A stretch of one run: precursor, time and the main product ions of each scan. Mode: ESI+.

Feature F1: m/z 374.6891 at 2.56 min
M/Z: 101.1044, 102.0543, 104.0489, 129.1019, 130.0882, 140.0704, 147.1092, 167.0835, 168.0623, 168.0824, 185.0919, 186.0950, 195.0779, 215.0836, 217.1331, 226.1539, 233.0951, 235.0886, 243.0800, 244.1246, 244.1658, 245.1239, 245.1651, 257.0943, 261.0884, 340.0913, 340.1337, 341.1264
int: 37, 33, 40, 64, 26, 42, 52, 543, 28, 44, 302, 47, 22, 185, 133, 105, 413, 25, 166, 46, 999, 87, 72, 27, 147, 29, 111, 26

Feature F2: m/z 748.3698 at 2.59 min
M/Z: 120.0779, 129.1039, 169.0695, 169.1324, 217.1389, 226.1241, 226.1588, 233.0977, 244.1310, 244.1669, 245.1294, 245.1711, 246.1361, 261.0934, 303.1309, 331.1667, 332.1612, 358.1452, 391.2367, 443.1232, 487.1944, 488.2897, 489.2832, 489.3243, 505.2025, 682.3735, 731.3688, 748.3745
int: 37, 83, 40, 52, 109, 50, 128, 153, 67, 623, 128, 149, 40, 117, 47, 46, 41, 136, 55, 40, 41, 219, 81, 47, 54, 45, 47, 999

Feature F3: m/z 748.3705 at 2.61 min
M/Z: 183.1442, 218.1433, 226.1136, 233.0757, 244.1290, 244.1637, 251.1129, 256.0114, 260.0728, 298.1511, 321.0779, 340.1274, 342.2303, 356.1591, 360.1435, 391.2332, 397.2615, 442.1893, 488.2545, 497.1784, 557.1376, 597.3344, 619.3630, 652.3235, 654.3787, 705.3232, 745.3569, 748.3663
int: 169, 192, 155, 341, 139, 642, 212, 202, 165, 182, 136, 179, 172, 202, 192, 136, 162, 182, 212, 142, 185, 248, 152, 142, 139, 155, 152, 999

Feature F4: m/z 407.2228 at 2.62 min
M/Z: 116.0727, 120.0752, 131.0109, 143.1129, 147.1044, 160.0562, 183.1558, 185.1328, 186.1710, 187.0679, 196.0873, 197.1330, 203.1344, 211.1457, 212.1493, 217.1187, 225.1198, 237.1761, 244.0959, 250.0995, 282.1505, 286.1416, 312.1895, 313.1868, 323.0648, 326.0820, 335.9678, 387.1767
int: 344, 175, 161, 165, 200, 290, 408, 193, 150, 265, 183, 240, 186, 490, 276, 999, 204, 179, 197, 147, 211, 168, 254, 190, 229, 150, 175, 186

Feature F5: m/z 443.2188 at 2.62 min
M/Z: 110.0666, 116.0705, 117.0791, 200.1420, 211.1433, 213.1607, 217.1360, 227.1111, 230.0918, 233.1221, 234.1285, 248.1102, 251.1317, 252.1316, 256.1245, 266.1415, 266.1654, 268.1283, 310.1507, 316.1289, 323.1797, 341.1062, 356.2119, 377.1628, 395.2190, 405.0843, 418.2354, 443.2251
int: 283, 628, 267, 195, 160, 397, 195, 179, 172, 999, 280, 215, 397, 172, 160, 169, 192, 160, 199, 179, 160, 156, 303, 169, 225, 160, 160, 462

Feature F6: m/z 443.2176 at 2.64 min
M/Z: 110.0696, 116.0687, 117.0661, 143.1251, 168.1057, 170.1442, 173.9993, 182.1163, 183.1426, 185.0712, 186.1674, 199.1816, 213.1621, 228.1369, 231.1036, 233.0947, 233.1276, 234.1252, 244.1235, 251.1330, 274.1433, 302.2157, 331.1805, 334.1124, 368.2061, 378.9093, 395.1979, 419.2111
int: 176, 668, 130, 178, 127, 125, 132, 183, 123, 136, 162, 150, 210, 146, 148, 125, 999, 136, 365, 280, 176, 160, 162, 130, 190, 123, 220, 169

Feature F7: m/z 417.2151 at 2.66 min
M/Z: 127.0822, 155.0619, 155.0803, 156.0850, 183.1474, 185.1445, 185.1808, 199.1063, 211.1436, 213.0658, 217.1340, 229.1404, 229.1592, 237.1337, 244.1351, 245.1294, 250.1532, 263.1423, 264.1370, 268.1594, 274.1076, 302.1508, 304.1888, 337.1773, 397.2204, 399.1892, 415.2226, 417.2178
int: 206, 229, 470, 196, 89, 127, 109, 94, 129, 119, 412, 234, 159, 94, 137, 345, 89, 162, 132, 127, 211, 999, 124, 99, 109, 102, 97, 611

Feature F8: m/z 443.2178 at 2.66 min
M/Z: 84.0790, 110.0478, 110.0780, 116.0733, 159.0925, 169.1257, 195.1124, 204.1540, 238.1358, 244.0922, 244.1280, 245.1385, 248.1521, 261.0970, 262.1031, 263.1405, 266.1062, 267.1642, 270.1501, 284.1581, 310.2161, 316.1806, 319.0981, 343.1640, 369.1903, 377.1920, 395.1865, 441.2549
int: 252, 131, 189, 475, 218, 150, 228, 134, 147, 147, 999, 134, 134, 136, 152, 134, 178, 163, 150, 152, 150, 165, 139, 129, 163, 252, 197, 325

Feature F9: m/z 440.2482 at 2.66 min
M/Z: 86.0987, 110.0775, 116.0726, 123.0553, 135.0577, 136.0754, 138.0614, 172.1149, 185.1680, 213.1637, 217.1143, 217.1316, 233.0605, 235.1192, 244.1304, 245.1443, 246.1257, 248.1596, 253.1367, 264.1450, 266.1643, 334.1911, 343.1992, 347.1615, 350.1935, 401.2083, 427.1322, 440.2527
int: 214, 154, 267, 170, 173, 283, 195, 239, 163, 302, 226, 229, 154, 157, 999, 151, 286, 148, 170, 157, 352, 226, 157, 189, 157, 173, 192, 399

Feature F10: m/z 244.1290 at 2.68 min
M/Z: 116.0625, 130.0529, 167.1442, 173.9943, 180.1062, 201.9908, 203.0308, 216.0882, 221.0357, 237.0510
int: 247, 618, 556, 556, 999, 412, 535, 360, 371, 329

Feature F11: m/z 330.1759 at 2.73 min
M/Z: 84.0421, 102.0495, 107.0505, 120.0819, 136.8366, 143.1098, 148.0622, 169.0985, 171.1121, 181.0858, 183.0254, 198.1283, 213.1607, 217.1312, 218.1339, 225.1004, 227.1019, 245.1143, 246.1187, 253.1653, 255.1387, 268.1596, 282.1556, 288.1693, 298.1470, 299.1610, 316.1521, 316.1953
int: 82, 84, 95, 114, 59, 179, 81, 66, 94, 84, 78, 74, 150, 327, 161, 173, 321, 999, 84, 104, 75, 392, 61, 69, 92, 63, 95, 62

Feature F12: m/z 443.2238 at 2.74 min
M/Z: 101.0746, 116.0704, 171.1220, 174.0466, 186.1219, 187.1383, 190.1280, 197.0912, 200.1385, 205.1409, 209.0865, 216.1135, 231.1183, 233.1328, 236.0019, 246.1320, 255.1506, 266.1546, 279.2189, 284.1335, 297.1516, 326.1690, 354.2199, 372.2456, 377.2033, 398.2736, 416.1428, 440.3172
int: 215, 999, 351, 312, 293, 215, 238, 211, 277, 191, 222, 195, 238, 277, 230, 258, 211, 195, 207, 433, 176, 203, 199, 250, 207, 219, 242, 195

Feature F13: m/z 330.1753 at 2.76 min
M/Z: 102.0526, 115.0868, 116.0646, 121.0824, 130.0516, 132.0497, 141.1010, 143.1171, 148.0588, 169.1326, 171.1118, 208.0367, 217.1325, 218.1377, 225.0723, 225.1034, 228.1038, 245.0757, 245.1150, 246.1220, 247.1156, 268.1639, 270.1656, 273.1490, 311.0078, 319.0770, 321.1634, 322.1537
int: 157, 71, 73, 72, 75, 55, 61, 225, 339, 106, 339, 64, 385, 81, 82, 116, 86, 86, 999, 160, 100, 440, 76, 64, 70, 64, 86, 61

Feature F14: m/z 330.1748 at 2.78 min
M/Z: 102.0498, 110.0716, 116.0742, 121.0774, 130.0489, 141.1053, 143.1161, 148.0577, 150.0603, 169.0994, 172.1197, 181.0869, 183.1521, 197.1317, 217.1302, 225.1061, 227.0959, 229.1564, 244.1279, 245.1203, 246.1197, 263.1413, 268.1652, 269.1669, 280.2083, 283.0715, 319.0967, 321.1949
int: 125, 53, 126, 89, 291, 44, 255, 249, 59, 102, 45, 58, 59, 74, 189, 48, 48, 49, 77, 999, 82, 55, 156, 44, 48, 46, 95, 49

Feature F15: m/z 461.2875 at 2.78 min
M/Z: 86.0996, 110.0718, 137.0812, 138.0646, 178.1322, 183.1176, 183.1486, 184.9931, 185.0585, 186.1614, 197.1266, 207.1663, 223.1590, 227.1264, 229.1538, 230.1023, 245.1222, 251.1517, 263.1388, 272.1562, 286.1588, 330.1855, 348.2019, 360.1868, 433.2866, 443.2530, 459.2580, 461.2856
int: 111, 279, 115, 147, 295, 105, 269, 95, 126, 133, 442, 92, 291, 106, 440, 97, 203, 968, 280, 108, 116, 156, 192, 339, 183, 95, 364, 999

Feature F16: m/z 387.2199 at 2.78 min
M/Z: 106.0479, 108.0448, 116.0641, 120.0627, 120.0751, 136.0767, 155.0838, 168.1139, 169.0958, 183.1487, 185.0949, 197.1020, 197.1294, 201.1246, 202.0964, 203.1034, 213.1010, 214.1273, 217.1349, 232.1430, 270.1834, 278.1500, 311.1782, 311.2017, 312.1595, 316.1844, 320.7049, 340.1370
int: 999, 104, 140, 148, 112, 112, 186, 129, 129, 260, 152, 159, 99, 313, 104, 229, 106, 271, 106, 112, 131, 165, 140, 119, 102, 218, 163, 106

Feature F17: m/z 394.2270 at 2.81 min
M/Z: 116.0750, 120.0621, 125.0741, 129.1053, 169.1048, 183.1474, 185.1301, 186.1245, 197.0970, 214.1269, 214.2650, 227.0939, 229.1228, 229.1567, 230.1193, 233.1367, 244.1300, 245.1336, 253.0816, 264.1723, 268.0647, 279.1629, 330.1956, 331.2004, 332.1821, 347.1872, 357.1978, 362.1609
int: 146, 999, 211, 158, 186, 158, 205, 155, 189, 149, 152, 152, 174, 223, 133, 140, 689, 230, 136, 199, 168, 155, 357, 230, 168, 158, 130, 140

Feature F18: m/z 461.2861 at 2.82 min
M/Z: 110.0722, 129.0994, 166.0674, 175.1096, 197.1268, 201.1229, 206.1242, 215.1378, 223.1564, 229.1550, 230.1588, 231.1719, 235.1255, 245.1266, 251.1524, 252.1504, 263.1382, 264.1398, 267.0982, 358.2157, 360.1859, 361.1931, 362.1882, 391.2227, 406.7336, 437.2189, 459.2526, 461.2843
int: 281, 86, 117, 88, 337, 104, 99, 88, 365, 292, 121, 108, 86, 101, 654, 184, 502, 97, 101, 88, 193, 142, 113, 86, 142, 121, 515, 999

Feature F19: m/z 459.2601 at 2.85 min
M/Z: 117.0807, 129.1006, 155.0816, 169.1304, 196.0997, 198.1324, 215.0989, 223.1564, 228.1317, 230.1140, 235.1230, 243.1329, 244.1710, 263.0851, 264.1447, 285.1755, 308.0448, 333.1357, 348.1568, 360.1872, 361.1871, 361.2371, 367.1720, 413.2221, 432.1718, 433.3134, 457.2337, 459.2645
int: 227, 302, 180, 168, 215, 215, 243, 302, 364, 204, 208, 176, 235, 384, 415, 262, 172, 200, 231, 627, 353, 215, 180, 188, 188, 208, 180, 999

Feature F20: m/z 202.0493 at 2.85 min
M/Z: 118.1135, 145.9825, 156.0760, 161.0295, 199.9935, 202.0506
int: 40, 93, 158, 125, 71, 999

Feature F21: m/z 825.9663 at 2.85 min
M/Z: 193.9519, 215.1385, 227.0732, 230.9302, 237.9481, 239.9526, 245.8889, 248.8822, 268.8875, 274.9495, 295.1792, 299.9341, 337.9033, 440.2491, 443.2049, 511.3236, 535.0524, 538.2579, 546.9491, 561.9302, 573.2971, 582.9738, 596.2037, 690.3326, 693.9576, 755.4367, 823.4276, 825.9659
int: 55, 49, 50, 57, 43, 63, 59, 52, 84, 49, 45, 79, 88, 76, 44, 48, 95, 56, 44, 81, 43, 45, 49, 44, 86, 52, 44, 999

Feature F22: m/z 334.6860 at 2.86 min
M/Z: 86.0968, 116.0737, 132.1031, 141.1044, 156.0619, 156.1016, 167.0797, 183.1187, 183.1492, 184.1027, 185.0979, 193.1319, 195.0751, 196.0778, 201.1242, 202.1269, 209.1282, 212.1038, 229.1191, 229.1547, 230.1215, 230.1627, 239.1417, 249.1620, 264.1348, 267.1426, 292.1345, 309.1507
int: 83, 24, 31, 25, 24, 63, 73, 25, 75, 81, 24, 24, 116, 36, 999, 129, 56, 418, 220, 439, 52, 98, 30, 27, 36, 23, 24, 79

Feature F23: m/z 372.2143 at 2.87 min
M/Z: 86.0981, 113.1321, 120.0821, 132.1001, 133.0616, 159.1105, 167.1154, 169.1035, 171.1133, 172.1212, 197.1259, 213.0848, 214.1276, 227.1123, 229.1022, 230.1108, 231.1263, 243.1252, 244.1228, 246.1316, 249.1337, 252.1391, 278.1511, 285.1499, 286.1763, 310.2023, 311.1848, 337.1652
int: 531, 302, 221, 191, 230, 425, 272, 225, 208, 272, 332, 187, 965, 213, 298, 872, 187, 264, 459, 204, 366, 268, 527, 196, 999, 276, 225, 272

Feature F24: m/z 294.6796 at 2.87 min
M/Z: 86.0878, 87.0991, 110.0716, 116.0680, 117.0768, 118.0741, 181.1117, 183.1452, 184.1519, 191.1165, 212.1488, 235.1604, 236.1686, 240.1338, 248.1312, 258.1682, 263.1456, 263.1912, 264.1534
int: 137, 107, 125, 999, 80, 79, 74, 90, 107, 109, 55, 551, 59, 60, 64, 27, 365, 49, 231

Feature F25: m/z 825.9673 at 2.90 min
M/Z: 217.9660, 232.9232, 245.8911, 248.8872, 253.9554, 254.9303, 263.9117, 272.9367, 339.9088, 340.1380, 348.9409, 357.9046, 364.1443, 394.1253, 447.8996, 459.2278, 510.0500, 528.2872, 561.9401, 581.9379, 583.9233, 658.3630, 693.9413, 716.3399, 736.1868, 822.3582, 823.3522, 825.9651
int: 61, 90, 72, 74, 59, 80, 59, 65, 80, 75, 80, 101, 65, 61, 81, 62, 76, 75, 64, 82, 157, 106, 184, 62, 63, 113, 64, 999

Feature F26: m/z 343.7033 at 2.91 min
M/Z: 86.0957, 116.0757, 120.0775, 121.0794, 127.0872, 169.0787, 169.1077, 171.1269, 183.1130, 183.1456, 184.1472, 186.1350, 197.1025, 201.1265, 211.1490, 214.1326, 217.1039, 217.1367, 227.0996, 227.1658, 229.1017, 229.1552, 230.1557, 274.1645, 278.1554, 283.1884, 311.1380, 311.1839
int: 59, 26, 28, 35, 37, 26, 89, 38, 32, 48, 29, 84, 121, 30, 26, 301, 27, 41, 29, 30, 27, 999, 130, 61, 86, 34, 41, 53

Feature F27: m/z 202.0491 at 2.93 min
M/Z: 87.0280, 182.9615, 184.1280, 202.0504
int: 69, 118, 65, 999

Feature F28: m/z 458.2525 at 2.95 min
M/Z: 86.0920, 104.0522, 118.0869, 169.1346, 181.1355, 182.0857, 202.0845, 206.1313, 211.1613, 215.1417, 216.1500, 217.1283, 228.1869, 229.1517, 235.1464, 237.1313, 240.1438, 245.1268, 252.1387, 253.0934, 275.1530, 277.0701, 294.1920, 391.2124, 413.2274, 430.2528, 430.3253, 458.2504
int: 279, 581, 331, 331, 413, 240, 230, 250, 216, 288, 255, 274, 235, 255, 336, 240, 259, 230, 293, 341, 283, 226, 317, 230, 240, 581, 250, 999

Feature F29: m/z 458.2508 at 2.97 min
M/Z: 169.1082, 169.1313, 185.1601, 186.1339, 192.0843, 197.0782, 199.1025, 201.1213, 213.0879, 213.1571, 215.1386, 219.1407, 226.0889, 230.1114, 248.1329, 263.1416, 268.0716, 274.1588, 294.1588, 360.1880, 364.2204, 391.1904, 421.1939, 430.1797, 430.2631, 431.2645, 455.2896, 458.2491
int: 343, 301, 105, 210, 312, 144, 196, 294, 123, 133, 175, 165, 186, 193, 140, 186, 186, 200, 284, 245, 200, 137, 147, 151, 309, 144, 133, 999

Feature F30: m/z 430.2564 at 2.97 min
M/Z: 133.0752, 140.0657, 159.0867, 196.0911, 208.1062, 211.0978, 216.1327, 217.1312, 226.0925, 229.1576, 230.0816, 230.1126, 243.1313, 244.1670, 245.1301, 246.1253, 252.1054, 254.1219, 263.1373, 275.0278, 337.2307, 338.2144, 359.1794, 359.2077, 360.2038, 363.2155, 365.2184, 399.1925
int: 85, 79, 88, 89, 77, 133, 88, 317, 73, 79, 85, 999, 122, 149, 279, 79, 79, 82, 95, 80, 94, 86, 110, 173, 74, 107, 208, 88

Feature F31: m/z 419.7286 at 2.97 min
M/Z: 116.0698, 155.0807, 165.1105, 167.0824, 183.1490, 184.1541, 195.1512, 213.0923, 217.1408, 230.1149, 231.1215, 240.1774, 245.1322, 246.1231, 252.1309, 337.2250, 338.2299, 365.2180, 366.2260, 399.2106, 419.7236
int: 21, 55, 22, 22, 89, 39, 30, 109, 62, 999, 158, 55, 155, 26, 57, 93, 44, 160, 68, 42, 26

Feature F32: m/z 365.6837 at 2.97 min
M/Z: 116.0713, 147.1090, 167.0817, 168.0908, 215.0054, 215.0841, 216.0713, 216.0873, 217.0643, 217.1339, 219.1519, 229.1243, 229.1556, 230.1659, 238.1210, 243.0639, 244.0856, 244.1631, 245.0733, 245.1220, 245.1655, 252.0325, 269.1197, 318.1886, 320.1624, 328.1950, 340.1298, 341.1394
int: 151, 61, 999, 179, 69, 351, 97, 64, 80, 77, 144, 153, 136, 90, 71, 57, 110, 589, 80, 236, 169, 80, 82, 54, 59, 82, 195, 113

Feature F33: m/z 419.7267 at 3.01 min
M/Z: 95.0833, 101.0689, 127.0837, 136.0796, 148.0643, 155.0820, 183.1548, 213.0927, 217.1356, 227.1243, 230.1143, 231.1153, 232.1212, 233.1239, 234.1096, 236.1144, 245.1288, 246.1204, 253.1464, 284.1339, 306.1730, 314.2047, 337.2235, 338.0777, 338.2408, 365.2133, 366.2221, 399.2050
int: 54, 56, 52, 60, 49, 142, 163, 127, 96, 50, 999, 183, 69, 48, 42, 42, 88, 47, 65, 74, 43, 40, 117, 43, 39, 82, 54, 57

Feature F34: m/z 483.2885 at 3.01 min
M/Z: 106.0500, 155.0882, 166.0880, 167.0922, 183.1455, 197.1257, 211.1442, 212.1026, 215.1394, 216.1421, 217.1447, 227.1035, 239.1591, 244.1241, 251.1212, 285.1524, 294.1779, 308.1565, 312.1869, 313.1595, 316.1900, 317.1656, 317.1941, 362.2203, 376.2197, 397.2066, 410.7454, 474.7969
int: 35, 28, 37, 30, 52, 49, 30, 45, 999, 182, 32, 33, 32, 54, 31, 29, 35, 28, 43, 33, 110, 33, 54, 44, 31, 39, 32, 35

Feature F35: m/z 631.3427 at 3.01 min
M/Z: 127.0850, 176.1012, 183.1497, 207.1296, 211.1179, 211.1515, 217.1235, 229.1481, 230.0911, 235.1187, 245.1317, 257.1492, 274.1601, 284.1395, 288.1586, 302.1677, 330.2043, 331.2019, 426.2224, 431.2249, 435.2133, 440.2557, 477.2751, 512.2851, 539.2509, 580.7510, 583.2338, 631.3504
int: 140, 101, 383, 94, 97, 265, 83, 118, 106, 83, 125, 84, 100, 176, 81, 81, 620, 108, 83, 203, 92, 100, 150, 168, 106, 81, 98, 999

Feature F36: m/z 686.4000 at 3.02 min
M/Z: 103.0556, 104.0454, 159.1049, 184.1452, 193.1076, 198.1234, 205.1213, 229.1565, 243.1929, 252.0869, 266.1245, 269.1001, 278.1593, 296.1628, 323.1686, 341.1699, 342.1869, 397.1505, 428.2217, 473.2170, 473.2755, 556.2799, 582.3614, 628.3160, 629.2830, 647.3096, 654.3106, 686.3934
int: 142, 148, 194, 201, 140, 185, 144, 305, 168, 181, 360, 146, 148, 146, 192, 157, 209, 150, 305, 179, 164, 164, 146, 238, 150, 140, 201, 999

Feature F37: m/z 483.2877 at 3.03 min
M/Z: 98.0628, 115.0862, 181.1009, 183.1455, 187.1527, 194.1174, 211.1450, 212.1120, 215.1397, 216.1225, 216.1439, 225.0150, 230.1102, 234.0864, 249.0786, 268.1684, 278.1584, 294.1828, 308.1976, 309.1943, 316.1887, 408.2538, 413.2527, 422.2353, 452.2748, 481.2351, 481.2719, 483.2905
int: 38, 85, 40, 85, 44, 35, 140, 42, 999, 40, 111, 45, 44, 56, 35, 49, 50, 80, 113, 35, 170, 41, 40, 40, 35, 39, 38, 52

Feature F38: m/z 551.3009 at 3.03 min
M/Z: 155.1164, 169.1203, 183.1189, 183.1467, 200.1390, 201.1438, 213.1021, 215.1392, 228.1312, 229.1534, 235.1214, 250.1162, 323.1297, 325.1898, 326.2091, 327.2160, 329.1930, 380.1566, 393.1902, 416.2424, 422.2041, 434.1917, 437.7469, 438.2283, 487.2591, 493.2402, 519.0046, 535.2765
int: 172, 84, 205, 124, 591, 242, 96, 294, 622, 271, 83, 172, 104, 83, 999, 171, 117, 137, 83, 87, 104, 83, 156, 126, 191, 128, 85, 87

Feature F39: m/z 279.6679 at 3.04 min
M/Z: 120.0561, 120.0811, 121.0869, 166.0851, 167.1268, 169.1279, 171.1502, 180.1080, 199.1420, 205.0856, 233.1309, 261.2472, 263.1404
int: 151, 999, 114, 638, 114, 140, 391, 88, 77, 105, 72, 149, 98

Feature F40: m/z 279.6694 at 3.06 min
M/Z: 86.0904, 98.0600, 120.0814, 126.0565, 149.0201, 164.1122, 166.0875, 167.1242, 169.1305, 171.1539, 182.1154, 183.1260, 197.1288, 198.1249, 199.1172, 199.1477, 200.1501, 203.1103, 204.0931, 205.0834, 231.1207, 238.9355, 245.2157, 265.1497, 275.1455
int: 192, 261, 999, 115, 43, 212, 571, 138, 149, 333, 109, 138, 129, 92, 115, 560, 169, 115, 126, 83, 77, 66, 100, 149, 109

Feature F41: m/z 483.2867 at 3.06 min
M/Z: 130.0667, 167.0827, 168.1088, 169.1472, 181.1018, 181.1337, 183.1463, 185.1273, 200.1425, 211.1474, 212.0903, 215.0969, 215.1405, 216.1429, 223.0665, 229.1463, 278.1484, 294.2038, 303.1648, 308.1954, 312.1870, 316.1819, 407.1562, 409.2512, 422.2536, 426.2691, 448.2749, 474.2972
int: 46, 56, 33, 34, 58, 34, 137, 55, 54, 146, 55, 43, 999, 209, 44, 37, 39, 50, 40, 71, 47, 101, 34, 34, 34, 38, 42, 49

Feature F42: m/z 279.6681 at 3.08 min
M/Z: 88.0452, 120.0585, 120.0795, 121.0824, 166.0786, 167.0935, 167.1161, 168.8904, 169.1284, 171.1447, 172.1532, 197.1342, 198.1111, 199.1350, 200.1298, 219.0480, 231.1123, 232.1749, 235.0291, 250.1913, 250.8909, 268.2012, 278.1093
int: 108, 122, 999, 350, 157, 364, 302, 48, 282, 339, 211, 151, 100, 288, 137, 148, 97, 97, 97, 134, 80, 105, 108

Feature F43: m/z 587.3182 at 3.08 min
M/Z: 127.0831, 155.0704, 183.1492, 211.1461, 217.1368, 229.1552, 230.1082, 235.1091, 238.1297, 255.1057, 256.1532, 258.9370, 286.1425, 286.1748, 287.1756, 296.1542, 302.1469, 311.0344, 328.2209, 330.1895, 336.1708, 355.1983, 370.2145, 410.1663, 462.2439, 484.2841, 512.2749, 535.2776
int: 256, 541, 460, 302, 219, 158, 153, 90, 98, 103, 87, 87, 154, 999, 173, 119, 120, 87, 149, 88, 92, 122, 134, 103, 90, 122, 100, 92

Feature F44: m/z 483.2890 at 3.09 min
M/Z: 120.0868, 155.0868, 171.1083, 195.1170, 207.0806, 208.1073, 209.0956, 211.1457, 213.0860, 215.1006, 215.1382, 216.1399, 233.1003, 237.1197, 239.1353, 250.1374, 280.2012, 301.1418, 309.1595, 310.2024, 312.1910, 316.1895, 329.2321, 331.1601, 393.2565, 397.1977, 438.1761, 463.2207
int: 72, 102, 107, 119, 78, 99, 97, 181, 83, 68, 999, 189, 87, 95, 71, 72, 70, 101, 70, 84, 75, 142, 75, 67, 70, 68, 78, 71

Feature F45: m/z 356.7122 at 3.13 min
M/Z: 86.0885, 98.0932, 116.0682, 132.1046, 133.1105, 180.0793, 183.1278, 187.0832, 197.1270, 198.1248, 216.1252, 217.1334, 223.1267, 227.1792, 229.1532, 230.1578, 232.2097, 234.1380, 239.1159, 240.1461, 241.1448, 243.1411, 248.1512, 250.1676, 297.1389, 337.1965, 337.6525, 355.0929
int: 72, 99, 73, 83, 82, 83, 82, 99, 74, 66, 93, 89, 156, 67, 999, 155, 52, 69, 66, 299, 49, 89, 76, 60, 76, 100, 96, 57

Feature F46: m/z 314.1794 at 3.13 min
M/Z: 86.0872, 120.0837, 174.0944, 188.8681, 205.0957, 217.1276, 229.1444, 230.1626, 245.1322, 245.1798, 246.1328, 247.1189, 252.1297, 253.1342, 271.2604, 290.0480
int: 204, 208, 55, 192, 208, 999, 306, 180, 639, 63, 168, 114, 208, 82, 125, 192

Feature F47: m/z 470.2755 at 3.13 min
M/Z: 86.0972, 132.0787, 155.0810, 169.1127, 175.0349, 179.0826, 217.1336, 229.0967, 229.1546, 230.1587, 245.1258, 274.1675, 382.2535, 411.2617
int: 20, 31, 27, 20, 24, 24, 67, 55, 999, 79, 111, 22, 34, 23

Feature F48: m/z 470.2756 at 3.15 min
M/Z: 120.0649, 155.0846, 190.1069, 196.1264, 207.1262, 208.1433, 211.1164, 213.0963, 217.1307, 226.1386, 229.1221, 229.1540, 230.1589, 242.1236, 244.1145, 245.1278, 285.9964, 312.1254, 312.1883, 357.1347, 376.2296, 381.1449, 382.2587, 411.2606, 415.1966, 428.2743, 440.2594, 456.1744
int: 30, 28, 34, 26, 26, 28, 32, 26, 105, 29, 74, 999, 62, 33, 26, 60, 30, 34, 32, 35, 37, 26, 31, 35, 30, 29, 28, 28

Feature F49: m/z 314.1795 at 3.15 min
M/Z: 86.0970, 120.0792, 217.0926, 217.1326, 218.1268, 229.1444, 229.1550, 239.9299, 245.1359, 253.0784, 257.2551, 273.0296, 285.1432
int: 641, 247, 257, 636, 262, 409, 379, 121, 999, 232, 252, 172, 172

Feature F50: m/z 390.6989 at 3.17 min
M/Z: 115.0905, 116.0676, 143.1178, 157.0818, 163.0578, 167.0360, 169.1313, 170.0438, 171.1117, 172.0904, 184.1442, 195.0873, 198.0560, 227.0935, 243.1599, 245.1296, 248.9706, 267.0911, 268.1577, 270.1410, 285.1237, 306.1410, 310.1496, 339.1506, 341.1550, 344.1758, 382.1664, 384.2470
int: 66, 81, 346, 55, 90, 55, 65, 60, 999, 86, 56, 62, 87, 121, 59, 59, 60, 83, 61, 143, 60, 99, 104, 85, 71, 57, 69, 63

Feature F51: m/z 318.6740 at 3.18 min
M/Z: 91.0489, 116.0729, 120.0828, 183.1459, 233.1311, 233.1626, 234.1364, 236.1612, 243.2421, 247.1413, 261.1247, 261.1661, 262.1316, 279.1349, 285.1227, 287.1839, 315.1613, 317.0499
int: 140, 999, 302, 100, 869, 259, 324, 151, 127, 192, 383, 602, 111, 78, 84, 213, 86, 57

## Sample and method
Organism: Staphylococcus aureus
Instrument: maXis
Preparation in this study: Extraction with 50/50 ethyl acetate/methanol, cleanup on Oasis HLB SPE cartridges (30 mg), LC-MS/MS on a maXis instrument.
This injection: clinical group: atopic dermatitis; material: bacterial isolate extract; extract: ethyl acetate/methanol 50/50, SPE Oasis HLB
Dataset: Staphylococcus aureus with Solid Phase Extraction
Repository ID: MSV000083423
